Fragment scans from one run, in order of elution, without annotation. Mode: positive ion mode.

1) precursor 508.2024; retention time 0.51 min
ProductMz,RelativeIntensity
120.0810,87
121.0842,9
131.0496,3
149.0598,7
166.0863,100
167.0895,12

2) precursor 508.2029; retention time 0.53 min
ProductMz,RelativeIntensity
120.0810,86
121.0840,9
131.0491,4
149.0600,6
166.0863,100
167.0898,11

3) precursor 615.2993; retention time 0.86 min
ProductMz,RelativeIntensity
70.0655,2
169.0989,2
201.1247,15
229.1180,38
230.1210,5
245.1125,100
246.1164,10
272.1259,4
300.1564,48
301.1208,2
301.1580,6
316.1509,9
317.1507,2
343.1964,4
371.1894,11
372.1940,2
397.1119,4
615.2975,4

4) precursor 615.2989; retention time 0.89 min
ProductMz,RelativeIntensity
183.0739,3
188.0719,13
201.0905,3
201.1264,7
205.0994,3
229.1173,31
230.1186,7
245.1125,100
246.1166,9
272.1161,3
300.1552,35
301.1584,3
316.1538,10
343.1981,4
351.0933,3
371.1926,11
387.1945,4
615.2975,3

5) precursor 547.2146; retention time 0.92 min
ProductMz,RelativeIntensity
146.0604,10
159.0922,4
188.0707,100
189.0738,13
205.0974,30
206.1005,4

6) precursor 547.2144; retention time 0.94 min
ProductMz,RelativeIntensity
144.0820,2
146.0600,9
159.0924,3
188.0708,100
189.0739,14
205.0973,30
206.1014,5

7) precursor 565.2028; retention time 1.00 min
ProductMz,RelativeIntensity
132.0818,2
146.0594,8
159.0907,3
188.0703,100
189.0736,12
205.0965,24
206.1021,3
383.0948,12
384.0952,3

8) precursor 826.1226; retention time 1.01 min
ProductMz,RelativeIntensity
188.0709,24
189.0757,4
203.0520,9
205.0974,17
206.0991,2
622.0303,100
623.0281,13
644.0110,2

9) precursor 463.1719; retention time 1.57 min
ProductMz,RelativeIntensity
133.0652,3
238.0837,3
248.0713,7
252.0684,2
265.1423,5
266.0835,19
267.0868,3
284.0916,100
285.0935,21
301.1180,27
302.1148,3
305.1328,7
308.0911,3
463.1680,9

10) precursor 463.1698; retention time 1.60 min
ProductMz,RelativeIntensity
238.0859,3
248.0704,5
266.0823,15
267.0833,4
284.0457,2
284.0924,100
285.0957,22
286.0937,3
296.0871,2
301.1183,13
302.1229,4
305.1376,4
343.1250,4
446.1530,2
463.1730,5

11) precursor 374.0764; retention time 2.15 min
ProductMz,RelativeIntensity
117.0325,5
135.0446,15
145.0288,10
147.0449,5
163.0390,100
164.0427,9
231.0170,3
273.0271,7

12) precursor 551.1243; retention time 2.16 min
ProductMz,RelativeIntensity
135.0455,4
138.0662,3
145.0291,4
163.0390,75
164.0424,9
195.0873,100
196.0907,10
249.0270,4
255.0168,2
273.0280,6
374.0779,2
405.0709,3
411.0580,6
429.0685,10
447.0760,2

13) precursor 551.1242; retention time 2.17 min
ProductMz,RelativeIntensity
145.0296,4
163.0387,100
164.0411,9
195.0876,93
196.0887,8
231.0176,3
249.0286,4
273.0285,7
374.0778,2
387.0605,2
393.0511,4
405.0739,3
411.0600,11
412.0637,2
429.0688,12
447.0801,2

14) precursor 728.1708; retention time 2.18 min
ProductMz,RelativeIntensity
163.0392,43
164.0427,4
355.1030,10
356.1052,2
374.0757,2
377.0847,100
378.0881,11

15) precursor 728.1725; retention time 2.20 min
ProductMz,RelativeIntensity
163.0387,41
164.0417,4
215.0519,2
355.1023,9
374.0773,3
377.0847,100
378.0891,13

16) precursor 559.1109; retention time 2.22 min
ProductMz,RelativeIntensity
147.0432,10
163.0388,40
203.0559,6
205.0741,7
215.0523,6
377.0844,100
378.0902,18
378.9861,6

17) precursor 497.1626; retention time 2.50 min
ProductMz,RelativeIntensity
317.0808,11
365.1146,4
497.1626,100

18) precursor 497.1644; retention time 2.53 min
ProductMz,RelativeIntensity
202.0607,3
257.0324,2
317.0826,10
497.1641,100

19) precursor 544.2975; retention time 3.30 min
ProductMz,RelativeIntensity
177.0551,3
203.0517,9
203.1024,18
204.1048,3
215.1394,67
216.1431,9
231.0971,34
232.1026,4
314.2049,3
330.1647,3
361.0903,3
379.1013,37
380.1053,14
381.1059,3
541.1539,13
541.2258,100
542.1564,10
542.2308,44

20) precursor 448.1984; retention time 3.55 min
ProductMz,RelativeIntensity
123.0453,18
147.0435,9
149.0567,2
153.0549,6
165.0549,100
166.0586,9
177.0516,3
195.0665,3
207.0645,8
235.1083,4
284.1648,10
299.0559,7
317.1007,54
318.1081,11
329.0660,8
330.0675,3
395.0723,3
413.0872,3

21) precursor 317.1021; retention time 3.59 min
ProductMz,RelativeIntensity
86.0972,14
123.0441,33
130.0634,6
132.0774,5
137.0942,5
144.0819,10
146.0622,8
147.0427,11
149.0645,5
157.1320,6
159.0932,18
165.0549,100
166.0572,9
179.0681,5
188.0706,26
205.0991,5
266.1776,6
275.1049,5

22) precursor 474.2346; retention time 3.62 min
ProductMz,RelativeIntensity
85.0297,5
89.0615,4
99.0453,7
102.0926,7
115.0401,4
123.1169,30
124.1203,5
145.0471,4
159.0294,4
201.1228,4
203.0533,24
207.1370,21
216.1218,13
225.1453,10
260.1121,100
261.1161,15
286.1302,6
474.2348,12

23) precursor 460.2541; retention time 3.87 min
ProductMz,RelativeIntensity
102.0931,5
151.0407,4
313.0699,32
314.0785,9
325.0707,6
327.0880,7
328.0586,8
343.0807,100
344.0854,11
353.1011,11
367.0817,18
373.0945,15
381.0971,7
397.0918,8
409.0919,13
427.1042,33
428.1111,6
445.1139,21

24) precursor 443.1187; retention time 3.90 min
ProductMz,RelativeIntensity
127.0394,3
149.0624,4
159.0287,3
167.0679,6
177.0558,35
178.0596,3
184.1280,4
195.0656,100
196.0702,11
202.1080,6
441.1754,9

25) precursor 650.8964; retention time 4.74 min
ProductMz,RelativeIntensity
70.0680,4
116.0690,7
171.1093,5
199.1076,7
199.1842,7
213.1236,100
214.1234,10
312.1895,5
314.1712,5
324.1945,5
324.6817,4
341.1826,6
426.2563,4
523.3281,14
524.3250,8
551.3204,31
552.3291,11
636.4164,5

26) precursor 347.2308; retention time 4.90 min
ProductMz,RelativeIntensity
123.0097,8
141.0196,5
163.0400,14
169.0110,6
191.0226,7
347.2318,100

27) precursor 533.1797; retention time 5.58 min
ProductMz,RelativeIntensity
133.0655,5
161.0586,3
185.0579,15
186.0682,5
201.0520,4
202.0548,6
216.0757,10
503.1647,3
533.1802,100

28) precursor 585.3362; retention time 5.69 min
ProductMz,RelativeIntensity
123.1177,11
124.1195,2
159.0669,8
202.1080,8
216.1228,100
217.1273,6
242.1401,4
298.2009,3
324.2155,7
325.2231,3
371.2174,22
372.2215,3
416.2284,2
585.3397,27

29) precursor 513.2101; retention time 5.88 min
ProductMz,RelativeIntensity
137.0596,22
138.0632,6
159.0398,6
163.0767,5
167.0686,21
168.0708,6
193.0881,12
203.0581,8
333.1629,5
393.1684,19
394.1729,9
453.1915,23
454.1933,7
513.2083,100

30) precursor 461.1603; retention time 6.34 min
ProductMz,RelativeIntensity
119.0856,21
121.0296,19
135.0815,10
137.0592,80
138.0613,17
161.0598,33
199.0742,29
231.0793,37
248.0848,20
259.0735,28
260.0844,33
261.0863,10
263.1065,24
276.0764,16
277.0822,12
291.1024,100
292.1073,28
323.1287,19

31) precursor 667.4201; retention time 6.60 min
ProductMz,RelativeIntensity
345.2035,19
346.2014,4
359.1692,4
365.0971,4
539.9979,4
622.0291,100
623.0344,16

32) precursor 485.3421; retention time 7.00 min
ProductMz,RelativeIntensity
179.0858,47
203.0849,88
204.0914,40
205.1003,49
215.0859,73
216.0923,66
217.1000,96
228.0928,51
229.1019,83
231.1156,70
233.0939,50
241.1015,92
242.1082,48
243.1168,48
245.0965,55
255.1164,53
259.1109,45
485.3428,100

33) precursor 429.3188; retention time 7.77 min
ProductMz,RelativeIntensity
165.0912,29
166.0944,4
429.3200,100

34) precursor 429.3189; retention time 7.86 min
ProductMz,RelativeIntensity
137.0554,3
163.0749,3
164.0760,3
165.0905,39
429.3188,100

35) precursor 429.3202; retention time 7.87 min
ProductMz,RelativeIntensity
133.0672,6
137.0948,6
164.0743,5
165.0910,77
429.3185,100

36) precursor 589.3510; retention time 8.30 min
ProductMz,RelativeIntensity
95.0875,7
109.1029,28
135.1158,5
137.1342,7
151.1427,6
155.0094,7
155.1060,7
173.1163,11
229.1437,16
230.1473,7
263.2372,9
365.0956,5
491.3737,100
492.3772,28
493.3803,8
497.2809,10

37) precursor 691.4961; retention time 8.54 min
ProductMz,RelativeIntensity
184.0740,3
365.1039,2
691.4992,100

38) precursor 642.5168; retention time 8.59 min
ProductMz,RelativeIntensity
89.0605,71
117.0926,43
127.1498,44
133.0875,42
169.1950,64
175.1461,37
177.1129,54
257.2505,100
284.1873,41
301.2714,46
543.3650,95
546.4122,38

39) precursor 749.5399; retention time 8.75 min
ProductMz,RelativeIntensity
184.0730,8
320.2162,3
365.1043,2
605.5436,2
749.5404,100

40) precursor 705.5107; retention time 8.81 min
ProductMz,RelativeIntensity
184.0720,3
203.0520,2
274.2077,2
365.1041,17
366.1133,3
705.5117,100

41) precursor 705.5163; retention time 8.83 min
ProductMz,RelativeIntensity
114.0925,3
184.0739,8
203.0533,4
365.1039,41
366.1081,6
705.5138,100

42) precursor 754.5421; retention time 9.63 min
ProductMz,RelativeIntensity
184.0736,28
307.2689,2
751.4951,2
752.5027,3
754.5438,100

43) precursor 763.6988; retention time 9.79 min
ProductMz,RelativeIntensity
184.0739,100
185.0774,11
203.0518,3
307.2637,2
745.6862,7
746.6859,5
763.6969,65

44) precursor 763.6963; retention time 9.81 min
ProductMz,RelativeIntensity
184.0730,100
185.0756,8
307.2622,4
365.1082,3
482.3720,3
483.3818,3
745.6867,11
746.6981,4
763.6962,85

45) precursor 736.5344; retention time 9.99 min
ProductMz,RelativeIntensity
184.0729,2
307.2645,1
482.3069,1
556.4730,1
597.4855,1
733.5591,2
734.5560,2
736.5336,100

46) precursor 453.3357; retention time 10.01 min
ProductMz,RelativeIntensity
187.0357,100
188.0412,19
205.0466,8
270.3188,5
453.3329,35

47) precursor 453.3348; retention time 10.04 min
ProductMz,RelativeIntensity
187.0356,100
188.0398,11
453.3334,44

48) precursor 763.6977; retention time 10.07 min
ProductMz,RelativeIntensity
133.0863,1
184.0734,53
185.0766,5
307.2659,3
482.3787,3
483.3853,5
484.3847,2
745.6865,9
746.6930,4
747.6751,1
761.5725,3
761.6602,1
763.6963,100

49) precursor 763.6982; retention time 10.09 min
ProductMz,RelativeIntensity
95.0853,1
164.0101,1
184.0734,41
185.0755,5
263.2346,1
307.2632,3
365.0977,1
482.3737,2
483.3791,4
484.3902,2
619.4705,1
745.6854,10
746.6882,4
747.6910,2
760.5071,1
760.5742,1
761.5877,2
763.6983,100

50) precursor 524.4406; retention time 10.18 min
ProductMz,RelativeIntensity
100.0765,9
165.0910,100
166.1001,5
191.1379,64
192.1444,7
203.0496,5
205.1184,5
522.5970,56

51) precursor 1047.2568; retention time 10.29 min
ProductMz,RelativeIntensity
133.0857,13
177.1133,6
210.1143,5
245.2273,7
263.2361,17
264.2414,5
307.2635,100
308.2666,26
309.2727,6
614.3899,5
614.8912,5
921.5273,12
922.5264,4
1043.7169,7
1044.0687,5
1044.3820,5
1044.7167,4
1047.2565,61

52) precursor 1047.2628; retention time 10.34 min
ProductMz,RelativeIntensity
133.0856,11
177.1159,5
195.1235,4
239.1507,4
245.2238,7
263.2378,17
307.2637,100
308.2664,25
309.2763,7
614.3934,8
921.5198,14
922.5306,6
965.5507,4
990.3414,4
1043.7181,6
1044.0468,4
1044.3973,8
1047.2555,63

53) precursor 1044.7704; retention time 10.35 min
ProductMz,RelativeIntensity
133.0866,12
144.0766,4
166.0900,3
177.1121,5
221.1384,4
245.2254,6
263.2367,16
264.2384,3
289.2555,4
307.2630,100
308.2648,19
309.2715,8
614.3948,8
921.5234,11
922.5340,4
1041.2899,7
1041.7751,5
1043.0526,3

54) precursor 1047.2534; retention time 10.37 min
ProductMz,RelativeIntensity
133.0856,10
177.1133,6
188.1041,4
245.2271,8
263.2355,12
289.2514,4
307.2635,100
308.2666,23
309.2693,5
614.3929,6
921.5256,15
922.5327,5
965.5502,4
990.3465,4
1043.7244,7
1044.0490,6
1044.3940,3
1047.2554,71

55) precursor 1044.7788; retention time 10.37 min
ProductMz,RelativeIntensity
89.0584,3
133.0858,15
149.1323,4
177.1139,6
239.1472,4
245.2257,7
263.2366,16
283.1756,3
307.2628,100
308.2657,23
309.2730,6
351.2890,4
614.3914,5
921.5222,10
922.5347,4
1040.7731,4
1041.2836,7
1041.7852,4

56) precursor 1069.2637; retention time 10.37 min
ProductMz,RelativeIntensity
133.0855,11
177.1119,8
188.1038,4
195.1232,4
239.1499,3
245.2278,10
254.1439,4
263.2355,14
264.2397,4
307.2628,100
308.2657,20
309.2748,7
311.2958,4
636.4059,4
636.9072,3
965.5597,8
1014.7022,3
1069.2723,46

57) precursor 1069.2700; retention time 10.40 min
ProductMz,RelativeIntensity
89.0612,3
97.1008,3
133.0878,8
177.1109,8
188.1037,4
195.1233,4
245.2253,8
263.2368,13
264.2381,6
307.2628,100
308.2664,21
309.2757,7
636.4112,5
965.5490,9
966.5547,5
1014.0222,4
1014.7158,5
1069.2699,46

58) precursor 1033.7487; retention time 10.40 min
ProductMz,RelativeIntensity
89.0582,3
133.0862,9
161.1313,3
177.1140,7
195.1214,3
210.1131,3
239.1478,4
245.2252,7
246.2249,3
263.2345,13
307.2629,100
308.2665,19
309.2726,8
921.5214,8
922.5285,4
976.3461,3
1030.3947,3
1033.7449,19

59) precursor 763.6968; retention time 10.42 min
ProductMz,RelativeIntensity
133.0849,1
184.0739,20
185.0767,1
217.0847,1
307.2637,3
308.2670,1
479.3904,1
482.3743,3
483.3839,4
484.3886,1
497.3997,1
537.4284,1
745.6873,13
746.6904,6
747.6917,2
748.6948,1
761.5189,1
763.6973,100

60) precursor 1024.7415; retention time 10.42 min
ProductMz,RelativeIntensity
89.0611,5
133.0855,12
165.1287,3
166.0893,4
177.1121,5
195.1223,3
221.1351,4
245.2270,6
263.2369,14
283.1768,3
307.2636,100
308.2660,25
309.2778,6
592.3771,5
877.5027,11
878.4976,3
1020.7147,4
1024.7372,23

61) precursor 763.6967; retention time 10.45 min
ProductMz,RelativeIntensity
89.0598,1
177.1135,1
184.0735,16
185.0779,1
307.2659,3
308.2682,1
365.1079,1
479.3853,1
482.3784,2
483.3824,5
484.3831,2
497.3997,1
537.4294,1
745.6854,11
746.6927,4
747.6922,1
761.5800,1
763.6972,100

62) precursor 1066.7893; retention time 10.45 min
ProductMz,RelativeIntensity
89.0599,4
133.0864,13
166.0889,5
177.1105,4
245.2242,7
263.2375,12
307.2632,100
308.2670,19
309.2715,5
965.5529,11
1062.7959,5
1063.2861,10
1063.7397,4
1063.7921,8
1064.0657,8
1064.3932,8
1064.7410,5
1065.0671,5

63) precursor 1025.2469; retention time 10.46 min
ProductMz,RelativeIntensity
89.0612,6
133.0844,9
144.0759,3
177.1125,5
195.1198,3
221.1373,3
239.1447,3
245.2274,7
263.2366,13
264.2385,3
307.2632,100
308.2669,24
309.2776,6
311.2917,3
351.2858,3
877.4990,6
878.5110,3
1025.2419,29

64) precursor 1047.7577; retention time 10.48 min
ProductMz,RelativeIntensity
89.0616,4
133.0863,9
166.0904,6
177.1126,7
188.1038,5
210.1150,4
245.2244,8
263.2375,14
307.2632,100
308.2663,24
309.2784,4
614.3973,6
614.8947,4
921.5219,14
922.5291,7
1044.0641,4
1044.3931,6
1047.7573,42

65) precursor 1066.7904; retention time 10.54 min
ProductMz,RelativeIntensity
133.0856,12
177.1114,4
188.1035,4
245.2260,9
263.2362,13
264.2393,6
307.2635,100
308.2664,22
309.2773,6
636.4089,5
636.9124,4
965.5516,9
966.5577,6
1063.2944,9
1063.7911,7
1064.0706,5
1064.3975,6
1064.7284,7

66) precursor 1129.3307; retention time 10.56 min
ProductMz,RelativeIntensity
89.0596,2
133.0867,7
195.1234,2
245.2290,7
263.2373,12
264.2420,2
281.2525,3
307.2628,100
308.2665,22
309.2769,9
1046.7480,3
1047.2488,4
1051.6790,11
1052.6775,6
1053.6865,3
1095.6967,3
1127.7924,2
1129.3329,47

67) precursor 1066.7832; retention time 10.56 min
ProductMz,RelativeIntensity
89.0603,4
133.0856,10
144.0776,4
177.1136,7
245.2273,10
263.2365,13
307.2629,100
308.2675,20
309.2766,6
636.4120,4
636.9077,5
965.5532,9
966.5447,4
1063.2927,8
1063.7988,5
1064.3015,5
1064.3970,6
1064.7382,4

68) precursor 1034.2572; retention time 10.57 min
ProductMz,RelativeIntensity
89.0598,4
133.0868,11
166.0898,3
177.1126,4
188.1022,3
245.2256,8
263.2372,14
264.2412,4
289.2514,4
307.2638,100
308.2671,21
309.2769,6
351.2866,3
657.3615,3
921.5272,9
922.5264,5
965.5562,3
1034.2462,24

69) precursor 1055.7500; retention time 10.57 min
ProductMz,RelativeIntensity
133.0866,9
144.0771,3
177.1123,5
188.1042,3
221.1401,3
239.1497,3
245.2248,8
263.2350,14
289.2527,3
307.2635,100
308.2666,23
309.2730,8
333.2834,3
351.2910,3
636.4092,5
965.5559,7
966.5599,4
1055.7588,18

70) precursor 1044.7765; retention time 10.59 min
ProductMz,RelativeIntensity
89.0598,4
109.1024,3
133.0860,11
177.1133,8
188.1026,3
245.2258,9
263.2353,13
264.2373,3
307.2632,100
308.2671,24
309.2744,6
351.2885,3
614.3917,4
614.8939,5
921.5234,13
922.5284,7
923.5250,3
1041.2789,4

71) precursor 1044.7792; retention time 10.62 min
ProductMz,RelativeIntensity
89.0607,4
133.0856,11
144.0748,4
166.0911,4
177.1122,5
188.1031,3
245.2269,8
263.2369,13
264.2406,4
307.2635,100
308.2673,20
309.2758,6
614.3955,5
614.8938,5
921.5242,12
922.5278,7
1040.7767,4
1041.2755,4

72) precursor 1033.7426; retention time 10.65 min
ProductMz,RelativeIntensity
89.0612,3
133.0878,12
151.1476,4
166.0905,4
177.1120,7
210.1159,3
245.2253,7
263.2362,11
264.2429,3
281.2473,3
307.2630,100
308.2663,21
309.2785,5
351.2880,3
614.3955,4
921.5226,11
922.5294,3
1033.7474,26

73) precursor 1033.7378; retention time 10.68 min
ProductMz,RelativeIntensity
89.0604,3
133.0868,10
144.0773,3
177.1125,5
239.1496,5
245.2251,8
263.2387,11
264.2398,3
307.2633,100
308.2668,19
309.2769,6
351.2872,3
614.3918,3
614.8962,3
921.5242,10
922.5279,6
1030.3864,2
1033.7440,26

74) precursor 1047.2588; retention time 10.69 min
ProductMz,RelativeIntensity
133.0861,11
144.0774,3
177.1129,5
188.1030,4
245.2251,9
263.2370,14
307.2633,100
308.2663,23
309.2726,6
614.3957,7
614.8917,5
921.5229,17
922.5303,7
1043.7233,5
1044.0541,5
1044.3868,4
1044.7793,3
1047.2556,68

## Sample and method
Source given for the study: food metagenome
Instrument: maXis
Sample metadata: method: dilution 1x; material: Beet cold pressed (carrot, apple, ginger, lemon too)
Title: GFOP - subsets - Qemistree
